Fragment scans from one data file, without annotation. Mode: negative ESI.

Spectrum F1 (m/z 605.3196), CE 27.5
+++ 50-100%:
59.0126 / 501.3081
++ 15-50%:
61.9872 / 71.0127 / 75.0076 / 85.0284 / 89.0235 / 101.0235 / 113.0235 / 519.3172 / 545.2972
+ 0-15%:
73.0282 / 78.9579 / 83.0128 / 87.0078 / 96.9591 / 161.0453 / 209.1180 / 357.2647 / 502.3102 / 561.3311 / 563.3072

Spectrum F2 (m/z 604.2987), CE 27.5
+++ 50-100%:
61.9871

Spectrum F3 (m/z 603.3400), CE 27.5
+++ 50-100%:
209.1182
++ 15-50%:
59.0126
+ 0-15%:
61.9873 / 75.0076 / 83.0492 / 163.1126 / 171.1022 / 210.1218 / 227.1285

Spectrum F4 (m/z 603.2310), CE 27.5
+++ 50-100%:
152.0110 / 603.2309
++ 15-50%:
108.0208 / 173.1180
+ 0-15%:
59.0126 / 61.9872 / 71.0128 / 96.9591 / 109.0290 / 113.0234 / 113.0963 / 153.0176 / 163.0395 / 429.1051

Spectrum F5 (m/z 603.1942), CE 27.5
+++ 50-100%:
108.0208 / 152.0109 / 603.1941
++ 15-50%:
111.0807 / 173.0815
+ 0-15%:
59.0125 / 71.0126 / 83.0490 / 85.0284 / 96.9591 / 109.0292 / 153.0182 / 163.0392 / 284.0329 / 285.0414 / 429.1035 / 447.0982

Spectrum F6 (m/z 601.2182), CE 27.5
+++ 50-100%:
96.9591
+ 0-15%:
59.0126 / 79.9563

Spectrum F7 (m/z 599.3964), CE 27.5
+++ 50-100%:
171.1021 / 209.1182
++ 15-50%:
59.0126 / 61.9872 / 289.1815 / 291.1964 / 307.1918
+ 0-15%:
61.9612 / 83.0129 / 83.0493 / 125.0962 / 163.1129 / 172.1051 / 181.8892 / 207.1015 / 210.1210 / 223.1331 / 245.1910 / 253.0925 / 446.4404 / 469.1892 / 557.8903

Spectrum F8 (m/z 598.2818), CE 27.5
+++ 50-100%:
128.0346 / 143.0455 / 272.0894
++ 15-50%:
74.0236 / 99.0554 / 179.0457 / 210.0883 / 254.0786 / 598.2808
+ 0-15%:
58.0286 / 59.0127 / 71.0127 / 86.0237 / 109.0398 / 135.0556 / 146.0454 / 167.0459 / 171.1023 / 209.1178 / 273.0919 / 325.1850 / 580.2689

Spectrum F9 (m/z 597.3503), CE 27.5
+++ 50-100%:
61.9872 / 83.0491 / 537.3292
++ 15-50%:
59.0126 / 71.0127 / 81.0335 / 89.0234 / 101.0235 / 199.1814 / 225.1608 / 243.1718 / 353.2094 / 469.3409 / 538.3326
+ 0-15%:
73.0283 / 85.0283 / 100.0758 / 113.0234 / 217.1443 / 375.2743 / 451.3303 / 579.3799

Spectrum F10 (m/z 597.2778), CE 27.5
+++ 50-100%:
537.2562
++ 15-50%:
59.0126 / 71.0126 / 89.0234 / 101.0234 / 243.1604 / 405.2146 / 538.2625
+ 0-15%:
73.0283 / 85.0284 / 95.0127 / 99.0078 / 113.0236 / 119.0342 / 131.0342 / 141.0919 / 149.0451 / 150.0320 / 161.0449 / 165.0553 / 195.0650 / 225.1498

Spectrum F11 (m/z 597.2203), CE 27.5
+++ 50-100%:
59.0126 / 327.1242
++ 15-50%:
149.0237 / 150.0317 / 164.0473 / 165.0552 / 179.0709 / 195.0660 / 312.1009 / 375.1456
+ 0-15%:
121.0289 / 122.0366 / 146.0367 / 161.0604 / 180.0423 / 313.1045 / 328.1278 / 376.1486

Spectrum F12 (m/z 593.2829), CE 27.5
+++ 50-100%:
59.0126 / 71.0127 / 89.0234 / 533.2616
++ 15-50%:
101.0235 / 113.0236 / 119.0342 / 179.0557
+ 0-15%:
58.0048 / 72.9919 / 75.0075 / 85.0285 / 87.0076 / 96.9591 / 131.0340 / 143.0343 / 149.0447 / 161.0448 / 268.0384 / 269.0457 / 431.0991 / 534.2681

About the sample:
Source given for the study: Causonis japonica
Acquired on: Q Exactive
Dataset: Reference metabolome of Causonis japonica, several tissues, redundant spectra removed
